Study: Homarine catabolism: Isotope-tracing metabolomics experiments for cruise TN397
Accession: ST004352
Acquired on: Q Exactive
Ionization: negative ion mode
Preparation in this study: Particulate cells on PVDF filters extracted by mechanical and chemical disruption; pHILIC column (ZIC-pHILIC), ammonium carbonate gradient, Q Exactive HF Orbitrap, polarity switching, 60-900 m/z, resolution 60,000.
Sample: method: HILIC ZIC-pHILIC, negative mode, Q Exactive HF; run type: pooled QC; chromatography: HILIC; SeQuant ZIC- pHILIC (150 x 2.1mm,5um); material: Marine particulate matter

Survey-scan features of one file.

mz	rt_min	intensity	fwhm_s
217.0727	23.89	4.0e4	7
87.0440	23.90	3.4e5	45
143.0704	23.90	4.9e4	64
153.0661	23.90	3.8e4	22
214.0808	23.95	7.4e4	29
132.9833	23.96	4.0e5	4
107.0355	23.98	4.2e5	6
109.0145	24.00	4.1e4	17
191.9751	24.00	4.0e4	25
92.9738	24.00	4.0e4	11
135.0667	24.01	4.4e4	42
217.0727	24.03	4.9e4	27
196.0722	24.04	4.4e4	7
119.0353	24.04	3.9e4	34
76.9902	24.06	4.0e5	33
94.9919	24.06	3.1e5	7
157.0610	24.06	4.6e4	8
121.0285	24.07	2.9e5	86
142.0613	24.07	5.0e4	19
166.0250	24.07	4.8e4	16
87.0268	24.07	4.1e4	7
132.9833	24.09	4.4e5	57
124.0506	24.09	3.9e5	45
272.9244	24.09	5.8e4	7
123.0077	24.09	5.1e4	20
209.0677	24.09	4.2e4	6
207.9529	24.10	6.7e4	10
163.0505	24.10	5.1e4	10
114.0379	24.10	4.9e4	7
94.9919	24.12	3.0e5	12
176.0571	24.12	4.4e4	32
192.0774	24.12	4.3e4	12
200.0574	24.12	3.9e4	11
135.9442	24.14	5.0e4	4
118.0036	24.14	4.8e4	11
195.0520	24.14	4.5e4	12
207.0884	24.14	4.5e4	25
151.0697	24.14	4.4e4	9
99.0440	24.15	3.8e4	36
87.0076	24.17	3.4e5	15
61.0271	24.17	8.1e4	36
115.0754	24.18	3.9e5	282
160.0620	24.18	6.1e4	29
142.0249	24.18	4.8e4	13
165.0298	24.18	3.8e4	22
117.0448	24.20	4.1e4	47
198.0225	24.20	4.1e4	18
208.9495	24.21	4.4e4	11
121.0397	24.23	4.4e5	40
140.0456	24.23	3.4e5	39
61.0038	24.23	8.2e4	11
61.0361	24.23	7.7e4	11
144.9745	24.23	4.2e4	21
82.0399	24.24	3.9e5	30
120.0192	24.24	2.1e5	34
192.0410	24.24	4.0e4	7
98.9657	24.26	4.3e5	50
126.0298	24.26	1.7e5	46
117.0295	24.26	5.4e4	11
214.0809	24.26	4.6e4	4
126.0380	24.26	4.3e4	23
166.0251	24.26	3.9e4	19
106.0160	24.28	4.7e4	20
142.0401	24.28	4.2e4	11
61.0271	24.29	8.6e4	33
165.0774	24.29	4.0e4	38
94.9919	24.31	3.3e5	7
114.0298	24.31	4.3e4	7
130.0499	24.31	3.8e4	8
191.9750	24.32	3.9e4	12
61.0086	24.35	1.3e5	4
82.0399	24.38	3.9e5	9
61.0017	24.38	2.6e5	9
87.0076	24.40	3.9e5	39
85.0032	24.40	2.8e5	31
208.9495	24.40	5.4e4	9
92.0259	24.40	5.1e4	7
87.0269	24.40	5.0e4	24
93.0195	24.42	5.3e4	44
198.0516	24.42	4.1e4	10
227.0577	24.42	3.9e4	10
114.0379	24.42	3.8e4	7
121.0285	24.43	3.0e5	12
126.0186	24.43	1.3e5	60
96.0317	24.43	5.6e4	50
174.0666	24.43	5.5e4	28
106.0159	24.43	4.7e4	24
127.0139	24.45	1.3e5	54
135.9441	24.45	4.6e4	7
115.0057	24.45	4.2e4	48
142.0501	24.46	4.4e4	7
138.0384	24.46	4.0e4	9
129.0296	24.48	2.4e5	65
61.0087	24.48	1.4e5	7
226.8959	24.48	5.2e4	15
168.0771	24.48	5.1e4	26
125.0710	24.48	4.8e4	32
123.0189	24.49	2.9e5	34
211.9120	24.49	4.6e4	15
66.0165	24.49	4.0e4	5
140.0455	24.51	3.6e5	9
100.0029	24.51	2.7e5	55
195.0519	24.51	4.1e4	22
188.9538	24.51	4.1e4	21
214.0798	24.52	7.5e4	20
83.0320	24.52	5.9e4	60
61.9695	24.52	4.6e4	6
61.0087	24.54	1.4e5	16
75.0188	24.54	5.1e4	21
142.0248	24.54	4.9e4	13
108.0385	24.54	4.3e4	9
173.0825	24.54	4.2e4	11
82.0399	24.55	4.0e5	32
87.0188	24.55	2.3e5	69
128.0343	24.55	1.6e5	61
112.0267	24.55	5.3e4	10
135.0384	24.55	5.1e4	25
85.0032	24.57	3.4e5	31
111.0553	24.57	3.3e5	51
150.0300	24.57	2.7e5	56
94.0035	24.57	2.4e5	36
115.0138	24.57	1.7e5	38
139.0140	24.57	9.2e4	67
169.0612	24.57	5.1e4	8
196.0722	24.57	4.5e4	26
152.0457	24.59	3.7e5	61
138.0299	24.59	3.1e5	62
121.0285	24.59	2.8e5	8
103.0138	24.59	7.7e4	25
153.0410	24.59	6.7e4	30
157.0610	24.59	5.6e4	14
95.0603	24.59	5.3e4	6
91.0307	24.59	5.2e4	18
165.0299	24.59	4.9e4	10
131.9905	24.59	4.4e4	38
84.0079	24.60	3.3e5	73
124.0030	24.60	4.4e4	25
217.0727	24.60	4.1e4	9
207.9529	24.60	3.9e4	6
206.0679	24.62	4.3e4	16
192.0774	24.62	4.1e4	30
91.0209	24.63	1.7e5	33
165.0774	24.63	5.2e4	24
105.0447	24.65	3.9e5	82
122.0430	24.65	4.9e4	24
111.9879	24.65	4.4e4	7
96.9762	24.66	5.0e4	18
111.0076	24.66	5.0e4	26
227.0575	24.66	4.5e4	11
228.0697	24.68	6.5e4	57
96.0444	24.68	6.0e4	73
132.0292	24.69	4.7e4	27
109.0145	24.71	5.8e4	25
61.0368	24.71	5.1e4	11
128.0343	24.73	2.0e5	21
188.9537	24.73	3.9e4	8
119.0240	24.74	3.9e5	58
112.0393	24.74	1.8e5	70
94.0287	24.76	3.0e5	54
144.0293	24.76	6.7e4	54
127.0502	24.77	2.8e5	62
61.0430	24.77	5.4e4	11
87.0188	24.79	2.2e5	15
102.0185	24.79	1.8e5	59
164.0821	24.79	5.9e4	12
84.0444	24.79	3.8e4	6
88.0029	24.80	3.5e5	64
85.0395	24.80	1.6e5	48
153.0297	24.80	1.3e5	37
218.0680	24.80	5.8e4	39
120.0193	24.82	2.0e5	17
101.0345	24.83	2.4e5	78
100.0393	24.83	2.2e5	116
99.0076	24.83	1.0e5	37
159.0404	24.83	4.8e4	7
138.9135	24.83	4.6e4	7
72.0079	24.85	3.5e5	68
112.0141	24.85	1.1e5	51
93.0083	24.87	4.4e5	73
123.0189	24.87	3.4e5	27
110.0237	24.87	2.5e5	61
98.0348	24.87	2.3e5	64
126.0298	24.87	2.2e5	30
117.0295	24.87	5.6e4	36
168.0772	24.87	4.0e4	7
87.0269	24.88	3.9e4	11
117.0181	24.90	1.3e5	31
165.0408	24.90	1.1e5	48
94.9919	24.91	3.0e5	34
97.0032	24.91	1.6e5	58
